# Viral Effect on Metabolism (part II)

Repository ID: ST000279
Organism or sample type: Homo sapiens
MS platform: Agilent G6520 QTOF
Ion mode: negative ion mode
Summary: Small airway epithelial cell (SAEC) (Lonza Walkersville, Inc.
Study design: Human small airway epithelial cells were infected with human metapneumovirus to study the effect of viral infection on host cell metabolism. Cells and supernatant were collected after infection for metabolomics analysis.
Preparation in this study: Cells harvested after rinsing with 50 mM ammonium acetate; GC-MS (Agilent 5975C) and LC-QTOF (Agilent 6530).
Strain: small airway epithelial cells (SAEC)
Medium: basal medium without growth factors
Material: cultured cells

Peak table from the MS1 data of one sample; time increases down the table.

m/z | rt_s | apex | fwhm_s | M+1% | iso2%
759.517 | 173 | 1.9e3 | 12 | 50 | -
383.112 | 173 | 1.3e3 | 37 | - | -
741.477 | 174 | 1.9e3 | 8 | - | -
585.364 | 174 | 1.3e3 | 9 | - | -
751.381 | 174 | 1.3e3 | 8 | - | -
291.101 | 174 | 1.3e3 | 23 | - | -
473.281 | 175 | 2.6e3 | 9 | 48 | -
494.968 | 175 | 2.5e3 | 28 | - | -
439.274 | 175 | 2.1e3 | 10 | 31 | -
707.348 | 175 | 1.8e3 | 8 | - | -
530.317 | 175 | 1.6e3 | 10 | - | -
363.259 | 175 | 1.3e3 | 15 | - | -
806.429 | 176 | 2.9e3 | 12 | 51 | -
403.134 | 176 | 2.7e3 | 67 | - | -
380.976 | 176 | 2.6e3 | 45 | - | -
430.973 | 176 | 2.6e3 | 33 | - | -
1117.661 | 176 | 2.1e3 | 16 | 70 | -
483.299 | 176 | 1.2e3 | 10 | - | -
335.223 | 177 | 1.8e3 | 8 | - | -
504.302 | 177 | 1.3e3 | 6 | - | -
183.016 | 177 | 1.3e3 | 16 | - | -
351.221 | 178 | 3.3e3 | 9 | - | -
663.327 | 178 | 2.9e3 | 9 | 35 | -
395.248 | 178 | 2.8e3 | 11 | - | -
557.334 | 178 | 2.4e3 | 9 | 43 | -
804.415 | 178 | 2.1e3 | 12 | - | -
239.077 | 179 | 3.4e3 | 66 | - | -
502.292 | 179 | 3.3e3 | 12 | - | -
767.372 | 179 | 2.2e3 | 8 | 39 | -
822.423 | 179 | 2.1e3 | 14 | 56 | -
844.408 | 179 | 1.4e3 | 15 | 49 | -
444.972 | 180 | 2.6e3 | 31 | - | -
394.975 | 180 | 2.5e3 | 44 | - | -
500.277 | 180 | 1.7e3 | 14 | - | -
649.311 | 180 | 1.5e3 | 8 | - | -
529.294 | 180 | 1.5e3 | 9 | - | -
765.160 | 180 | 1.3e3 | 15 | - | -
262.075 | 180 | 1.3e3 | 30 | - | -
242.080 | 180 | 1.2e3 | 7 | - | -
1089.631 | 181 | 3.5e3 | 16 | 65 | 24
